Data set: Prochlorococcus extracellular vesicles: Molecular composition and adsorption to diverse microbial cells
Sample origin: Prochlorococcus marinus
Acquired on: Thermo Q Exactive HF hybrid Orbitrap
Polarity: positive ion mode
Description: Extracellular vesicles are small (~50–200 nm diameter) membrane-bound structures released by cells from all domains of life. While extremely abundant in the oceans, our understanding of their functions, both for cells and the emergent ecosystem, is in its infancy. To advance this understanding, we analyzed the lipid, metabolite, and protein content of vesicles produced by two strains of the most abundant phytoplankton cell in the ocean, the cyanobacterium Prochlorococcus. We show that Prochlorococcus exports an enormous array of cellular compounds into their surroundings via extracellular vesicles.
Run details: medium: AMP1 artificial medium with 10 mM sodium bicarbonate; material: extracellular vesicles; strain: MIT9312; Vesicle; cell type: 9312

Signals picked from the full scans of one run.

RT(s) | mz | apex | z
4 | 183.102 | 1.2e5 | -
4 | 183.138 | 1.1e5 | -
4 | 169.086 | 1.0e5 | -
4 | 161.060 | 9.5e4 | -
4 | 105.034 | 9.5e4 | -
4 | 171.101 | 8.4e4 | -
4 | 130.095 | 5.9e4 | -
5 | 235.170 | 3.5e5 | -
5 | 159.011 | 3.4e5 | -
5 | 111.117 | 3.4e5 | -
5 | 224.094 | 2.4e5 | -
5 | 120.056 | 2.3e5 | -
5 | 186.185 | 2.2e5 | -
5 | 124.040 | 1.1e5 | -
5 | 122.060 | 8.8e4 | -
6 | 230.084 | 5.6e5 | -
6 | 81.045 | 5.1e5 | -
6 | 236.075 | 4.8e5 | -
6 | 226.053 | 4.7e5 | -
6 | 180.160 | 4.6e5 | -
6 | 198.185 | 4.2e5 | -
6 | 184.042 | 4.2e5 | -
6 | 142.000 | 3.4e5 | -
6 | 105.044 | 3.3e5 | -
6 | 97.040 | 3.3e5 | -
6 | 125.006 | 2.2e5 | -
6 | 199.180 | 1.6e5 | -
7 | 102.055 | 5.3e5 | -
7 | 115.051 | 5.0e5 | -
7 | 100.040 | 5.0e5 | -
7 | 101.035 | 4.9e5 | -
7 | 116.071 | 4.6e5 | -
7 | 161.082 | 4.6e5 | -
7 | 87.056 | 4.6e5 | -
7 | 152.082 | 4.3e5 | -
7 | 154.061 | 3.8e5 | -
7 | 127.050 | 3.6e5 | -
7 | 178.109 | 3.5e5 | -
7 | 123.056 | 3.2e5 | -
7 | 166.097 | 3.1e5 | -
7 | 156.077 | 3.0e5 | -
7 | 129.066 | 3.0e5 | -
7 | 114.055 | 2.9e5 | -
7 | 168.077 | 2.6e5 | -
7 | 150.066 | 2.2e5 | -
7 | 155.082 | 1.9e5 | -
7 | 177.077 | 1.7e5 | -
7 | 139.061 | 1.6e5 | -
7 | 128.071 | 1.6e5 | -
7 | 142.061 | 1.5e5 | -
8 | 109.076 | 4.6e5 | -
8 | 142.097 | 3.6e5 | -
8 | 114.067 | 3.3e5 | -
8 | 154.097 | 3.2e5 | -
8 | 115.087 | 3.1e5 | -
8 | 128.082 | 3.1e5 | -
8 | 130.098 | 3.0e5 | -
8 | 89.071 | 2.9e5 | -
8 | 117.066 | 2.7e5 | -
8 | 141.066 | 2.6e5 | -
8 | 128.118 | 2.6e5 | -
8 | 100.087 | 2.5e5 | -
8 | 96.045 | 2.4e5 | -
8 | 150.103 | 2.3e5 | -
8 | 96.081 | 2.2e5 | -
8 | 110.060 | 2.1e5 | -
8 | 156.113 | 2.0e5 | -
8 | 138.103 | 1.9e5 | -
8 | 140.118 | 1.9e5 | -
8 | 152.118 | 1.8e5 | -
8 | 139.087 | 1.7e5 | -
8 | 181.109 | 1.4e5 | -
8 | 169.108 | 1.3e5 | -
8 | 155.093 | 1.3e5 | -
8 | 136.076 | 1.1e5 | -
8 | 137.071 | 1.0e5 | -
8 | 131.082 | 9.6e4 | -
8 | 134.071 | 9.3e4 | -
8 | 157.097 | 8.0e4 | -
8 | 173.079 | 6.4e4 | -
8 | 86.097 | 6.2e4 | -
8 | 144.102 | 6.0e4 | -
9 | 107.967 | 5.6e5 | -
9 | 103.087 | 4.9e5 | -
9 | 102.067 | 3.9e5 | -
9 | 213.931 | 3.5e5 | -
9 | 147.959 | 3.4e5 | -
9 | 148.993 | 3.2e5 | -
9 | 116.082 | 2.8e5 | -
9 | 185.115 | 2.3e5 | -
9 | 129.102 | 2.0e5 | -
9 | 186.944 | 1.6e5 | -
9 | 292.875 | 1.6e5 | -
9 | 145.097 | 1.5e5 | -
9 | 117.103 | 1.5e5 | -
9 | 381.895 | 1.3e5 | -
9 | 80.948 | 1.3e5 | -
9 | 112.062 | 1.3e5 | -
9 | 99.067 | 1.2e5 | -
9 | 179.064 | 1.2e5 | -
9 | 141.077 | 1.0e5 | -
9 | 163.933 | 8.8e4 | -
9 | 183.975 | 8.2e4 | -
9 | 142.123 | 7.8e4 | -
9 | 130.061 | 6.5e4 | -
9 | 159.113 | 5.9e4 | -
9 | 199.119 | 5.6e4 | -
9 | 148.112 | 4.3e4 | -
10 | 136.062 | 3.0e5 | -
10 | 142.948 | 1.8e5 | -
10 | 170.093 | 1.2e5 | -
10 | 202.975 | 1.0e5 | -
10 | 123.941 | 8.8e4 | -
10 | 232.912 | 6.9e4 | -
10 | 202.886 | 6.4e4 | -
10 | 207.124 | 5.2e4 | -
11 | 256.059 | 1.8e5 | -
11 | 166.975 | 1.0e5 | -
11 | 193.109 | 7.9e4 | -
11 | 216.979 | 7.7e4 | -
11 | 120.973 | 7.1e4 | -
11 | 180.904 | 6.7e4 | -
11 | 194.997 | 6.7e4 | -
11 | 122.007 | 6.3e4 | -
11 | 191.093 | 5.6e4 | -
11 | 228.007 | 4.0e4 | -
12 | 150.091 | 4.6e4 | -
12 | 198.124 | 4.0e4 | -
13 | 212.033 | 2.5e5 | -
13 | 207.018 | 2.4e5 | -
13 | 172.153 | 6.9e4 | -
13 | 163.123 | 4.6e4 | -
13 | 538.164 | 4.2e4 | -
14 | 119.082 | 3.4e5 | -
14 | 253.059 | 4.3e4 | -
15 | 294.952 | 9.2e4 | -
15 | 215.077 | 8.0e4 | -
15 | 92.037 | 7.2e4 | -
15 | 106.066 | 5.9e4 | -
15 | 283.103 | 4.5e4 | -
15 | 375.971 | 4.3e4 | -
15 | 84.081 | 4.3e4 | -
16 | 208.002 | 4.4e4 | -
16 | 108.081 | 2.2e5 | -
16 | 122.097 | 1.2e5 | -
16 | 104.107 | 1.2e5 | -
16 | 140.959 | 4.5e4 | -
16 | 611.185 | 4.3e4 | -
17 | 272.970 | 2.9e5 | -
17 | 351.952 | 5.4e4 | -
17 | 171.186 | 4.2e4 | -
17 | 242.967 | 4.1e4 | -
18 | 158.097 | 2.2e5 | -
18 | 120.081 | 6.1e4 | -
18 | 324.077 | 4.0e4 | -
19 | 130.065 | 8.5e4 | -
20 | 163.033 | 5.1e4 | -
21 | 335.978 | 1.7e5 | -
21 | 142.119 | 1.5e5 | -
21 | 150.128 | 5.3e4 | -
21 | 187.127 | 4.2e4 | -
22 | 88.113 | 2.4e5 | -
23 | 144.081 | 8.5e4 | -
24 | 136.112 | 7.2e4 | -
24 | 139.050 | 5.4e4 | -
25 | 116.107 | 2.6e5 | -
25 | 124.112 | 5.8e4 | -
26 | 536.166 | 1.4e5 | -
26 | 309.131 | 5.9e4 | -
26 | 124.041 | 4.2e4 | -
27 | 421.174 | 5.9e4 | -
28 | 103.132 | 7.7e4 | -
28 | 120.102 | 4.1e4 | -
29 | 96.064 | 4.7e4 | -
32 | 208.181 | 4.3e4 | -
33 | 105.045 | 5.7e4 | -
36 | 392.098 | 6.0e4 | -
38 | 537.167 | 6.3e4 | -
38 | 310.926 | 5.8e4 | -
38 | 146.117 | 5.0e4 | -
38 | 266.007 | 4.7e4 | -
38 | 532.203 | 4.5e4 | -
38 | 166.086 | 4.1e4 | -
41 | 201.160 | 4.5e4 | -
41 | 95.044 | 4.0e4 | -
42 | 142.119 | 1.6e5 | -
42 | 341.037 | 4.4e4 | -
42 | 176.875 | 3.9e4 | -
45 | 357.098 | 4.7e4 | -
46 | 179.126 | 3.2e5 | -
46 | 452.147 | 1.2e5 | -
51 | 96.922 | 5.3e4 | -
51 | 242.968 | 4.0e4 | -
52 | 326.900 | 4.5e4 | -
53 | 165.062 | 4.8e4 | -
53 | 123.079 | 3.9e4 | -
56 | 119.082 | 3.4e5 | -
56 | 190.957 | 4.9e4 | -
57 | 175.108 | 4.2e4 | -
58 | 124.041 | 4.0e4 | -
